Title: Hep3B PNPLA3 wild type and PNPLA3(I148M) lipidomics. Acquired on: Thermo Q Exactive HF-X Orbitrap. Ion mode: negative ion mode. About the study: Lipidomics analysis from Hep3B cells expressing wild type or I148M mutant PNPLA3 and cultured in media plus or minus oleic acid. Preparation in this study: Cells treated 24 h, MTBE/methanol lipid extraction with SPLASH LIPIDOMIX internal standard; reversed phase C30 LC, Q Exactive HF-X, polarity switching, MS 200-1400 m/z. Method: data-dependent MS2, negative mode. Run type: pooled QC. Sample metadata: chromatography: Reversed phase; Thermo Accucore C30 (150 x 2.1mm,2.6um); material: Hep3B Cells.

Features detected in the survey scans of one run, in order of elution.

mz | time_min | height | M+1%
214.627 | 22.79 | 2.0e4 | -
594.591 | 22.79 | 1.6e4 | -
484.445 | 22.79 | 1.5e4 | -
787.828 | 22.79 | 1.4e4 | -
455.410 | 22.79 | 2.8e4 | -
637.592 | 22.79 | 2.3e4 | -
566.560 | 22.79 | 1.9e4 | -
663.666 | 22.79 | 1.8e4 | -
486.997 | 22.79 | 1.7e4 | -
513.451 | 22.80 | 2.6e4 | -
607.603 | 22.80 | 2.5e4 | -
241.996 | 22.80 | 2.2e4 | -
541.464 | 22.80 | 1.8e4 | -
789.807 | 22.80 | 1.7e4 | -
526.474 | 22.80 | 1.6e4 | -
567.537 | 22.80 | 1.6e4 | -
469.426 | 22.80 | 1.5e4 | -
689.718 | 22.80 | 1.5e4 | -
627.593 | 22.80 | 1.4e4 | -
569.515 | 22.80 | 1.7e4 | -
215.128 | 22.80 | 1.5e4 | -
302.827 | 22.80 | 1.5e4 | -
758.649 | 22.80 | 1.5e4 | -
769.711 | 22.80 | 1.4e4 | -
398.372 | 22.81 | 1.6e4 | -
569.495 | 22.81 | 1.5e4 | -
302.833 | 22.82 | 1.5e4 | -
611.540 | 22.84 | 1.7e4 | -
306.919 | 22.86 | 1.8e4 | -
214.620 | 22.87 | 2.3e4 | -
583.510 | 22.88 | 1.9e4 | -
640.596 | 22.90 | 1.4e4 | -
611.539 | 22.95 | 1.4e4 | -
214.625 | 22.96 | 2.4e4 | -
723.686 | 22.96 | 1.4e4 | -
556.482 | 22.97 | 1.4e4 | -
214.629 | 23.00 | 1.5e4 | -
214.625 | 23.01 | 1.6e4 | -
402.984 | 23.03 | 1.8e4 | -
302.828 | 23.04 | 1.8e4 | -
656.885 | 23.04 | 1.4e4 | -
794.632 | 23.05 | 1.8e4 | -
639.593 | 23.07 | 2.5e4 | -
769.571 | 23.07 | 1.6e4 | -
798.606 | 23.08 | 4.2e4 | -
759.797 | 23.08 | 1.6e4 | -
300.067 | 23.08 | 1.6e4 | -
302.831 | 23.11 | 1.4e4 | -
860.590 | 23.12 | 2.8e4 | -
843.592 | 23.13 | 2.3e4 | -
814.601 | 23.14 | 6.1e4 | -
859.587 | 23.14 | 4.4e4 | -
211.097 | 23.14 | 2.6e4 | -
719.586 | 23.14 | 1.9e4 | 49
735.582 | 23.17 | 4.0e4 | -
777.634 | 23.18 | 1.5e4 | -
715.614 | 23.19 | 1.9e4 | -
762.601 | 23.20 | 2.6e4 | -
583.509 | 23.20 | 1.8e4 | -
214.618 | 23.20 | 1.7e4 | -
1065.994 | 23.20 | 1.7e4 | -
302.828 | 23.21 | 1.5e4 | -
736.585 | 23.22 | 2.3e4 | -
214.626 | 23.23 | 2.4e4 | -
629.443 | 23.24 | 1.4e4 | -
641.480 | 23.25 | 1.8e4 | 52
763.605 | 23.27 | 1.6e4 | -
793.629 | 23.27 | 3.6e4 | -
302.832 | 23.28 | 1.4e4 | -
815.603 | 23.30 | 1.9e4 | -
214.626 | 23.31 | 2.5e4 | -
656.885 | 23.32 | 1.6e4 | -
385.939 | 23.32 | 1.4e4 | -
527.467 | 23.33 | 9.1e4 | -
526.474 | 23.33 | 1.5e4 | -
1012.874 | 23.34 | 2.3e4 | -
486.997 | 23.34 | 1.6e4 | -
285.065 | 23.34 | 1.4e4 | -
499.435 | 23.35 | 6.5e4 | -
804.576 | 23.35 | 1.8e4 | -
573.492 | 23.36 | 2.6e4 | 49
757.646 | 23.36 | 2.2e4 | -
221.878 | 23.36 | 1.8e4 | -
515.468 | 23.36 | 1.6e4 | -
681.615 | 23.36 | 1.4e4 | -
677.681 | 23.36 | 1.4e4 | -
524.513 | 23.36 | 2.4e4 | -
241.996 | 23.36 | 1.9e4 | -
773.812 | 23.36 | 1.4e4 | -
593.588 | 23.37 | 3.6e4 | 42
383.353 | 23.37 | 1.9e4 | -
663.666 | 23.37 | 1.8e4 | -
539.505 | 23.37 | 1.6e4 | -
218.877 | 23.37 | 1.5e4 | -
713.650 | 23.37 | 1.5e4 | -
465.431 | 23.37 | 1.4e4 | -
621.619 | 23.37 | 3.0e4 | -
426.403 | 23.37 | 2.4e4 | -
748.619 | 23.37 | 1.7e4 | -
498.153 | 23.37 | 1.6e4 | -
789.806 | 23.37 | 1.4e4 | -
727.600 | 23.38 | 3.3e4 | 44
510.497 | 23.38 | 3.0e4 | -
566.560 | 23.38 | 2.1e4 | -
649.650 | 23.38 | 2.1e4 | -
635.635 | 23.38 | 1.8e4 | -
468.450 | 23.38 | 3.4e4 | -
607.603 | 23.38 | 2.4e4 | -
744.598 | 23.38 | 2.1e4 | -
569.495 | 23.38 | 1.8e4 | -
294.950 | 23.39 | 3.6e4 | -
277.144 | 23.39 | 1.9e4 | -
611.541 | 23.39 | 1.7e4 | -
226.994 | 23.39 | 1.5e4 | -
462.322 | 23.39 | 1.5e4 | -
705.713 | 23.39 | 1.4e4 | -
554.505 | 23.40 | 1.5e4 | -
214.628 | 23.40 | 2.6e4 | -
597.527 | 23.40 | 1.4e4 | -
583.510 | 23.41 | 2.2e4 | -
681.616 | 23.43 | 1.4e4 | -
528.470 | 23.44 | 4.2e4 | 21
248.972 | 23.44 | 2.3e4 | -
543.445 | 23.44 | 1.5e4 | -
471.387 | 23.44 | 1.4e4 | -
212.910 | 23.47 | 7.8e4 | -
541.483 | 23.48 | 2.2e4 | -
715.614 | 23.49 | 1.5e4 | -
214.623 | 23.51 | 2.3e4 | -
556.502 | 23.51 | 2.6e4 | -
583.510 | 23.57 | 1.6e4 | -
742.633 | 23.60 | 1.4e4 | -
285.065 | 23.61 | 1.6e4 | -
214.625 | 23.61 | 2.3e4 | -
611.541 | 23.61 | 1.5e4 | -
685.587 | 23.61 | 1.4e4 | -
214.627 | 23.65 | 1.6e4 | -
583.510 | 23.66 | 1.9e4 | -
685.618 | 23.69 | 1.8e4 | -
302.833 | 23.72 | 1.5e4 | -
214.621 | 23.72 | 2.2e4 | -
629.443 | 23.73 | 1.4e4 | -
209.154 | 23.76 | 1.5e4 | -
238.932 | 23.77 | 2.6e4 | -
769.571 | 23.77 | 1.7e4 | -
245.983 | 23.81 | 1.4e4 | -
214.629 | 23.82 | 2.0e4 | -
367.906 | 23.82 | 1.5e4 | -
583.510 | 23.83 | 1.7e4 | -
839.618 | 23.83 | 1.7e4 | -
214.626 | 23.87 | 1.5e4 | -
214.621 | 23.89 | 2.2e4 | -
657.475 | 23.89 | 2.0e4 | -
214.626 | 23.91 | 2.0e4 | -
641.479 | 23.91 | 1.7e4 | -
259.001 | 23.94 | 1.5e4 | -
695.655 | 23.96 | 1.6e4 | -
611.540 | 23.97 | 1.4e4 | -
715.614 | 23.97 | 1.7e4 | -
219.175 | 23.98 | 1.5e4 | -
280.967 | 23.98 | 2.0e4 | -
583.509 | 23.98 | 1.8e4 | -
248.972 | 23.99 | 1.9e4 | -
241.996 | 23.99 | 1.5e4 | -
500.439 | 24.03 | 2.5e4 | -
214.628 | 24.03 | 2.3e4 | -
569.495 | 24.03 | 1.7e4 | -
552.544 | 24.03 | 1.4e4 | -
611.564 | 24.03 | 3.7e4 | -
804.576 | 24.03 | 1.4e4 | -
569.515 | 24.05 | 1.7e4 | -
302.831 | 24.05 | 1.7e4 | -
599.508 | 24.05 | 1.5e4 | -
214.625 | 24.06 | 2.3e4 | -
215.128 | 24.07 | 1.4e4 | -
555.500 | 24.08 | 6.4e4 | -
611.540 | 24.09 | 1.4e4 | -
640.596 | 24.11 | 1.4e4 | -
214.622 | 24.13 | 2.1e4 | -
583.510 | 24.13 | 2.0e4 | -
763.604 | 24.13 | 1.8e4 | -
543.445 | 24.14 | 1.4e4 | -
214.624 | 24.19 | 2.2e4 | -
302.833 | 24.22 | 1.4e4 | -
214.625 | 24.24 | 2.2e4 | -
300.975 | 24.24 | 1.5e4 | -
214.620 | 24.25 | 2.4e4 | -
629.443 | 24.25 | 1.4e4 | -
814.601 | 24.26 | 6.6e4 | -
214.623 | 24.27 | 2.5e4 | -
471.404 | 24.28 | 1.7e4 | -
214.628 | 24.36 | 1.5e4 | -
695.656 | 24.36 | 1.4e4 | -
248.972 | 24.37 | 1.8e4 | -
607.604 | 24.37 | 1.7e4 | -
656.885 | 24.40 | 1.4e4 | -
380.960 | 24.40 | 1.8e4 | -
214.624 | 24.41 | 2.3e4 | -
569.515 | 24.41 | 2.0e4 | -
245.983 | 24.43 | 1.5e4 | -
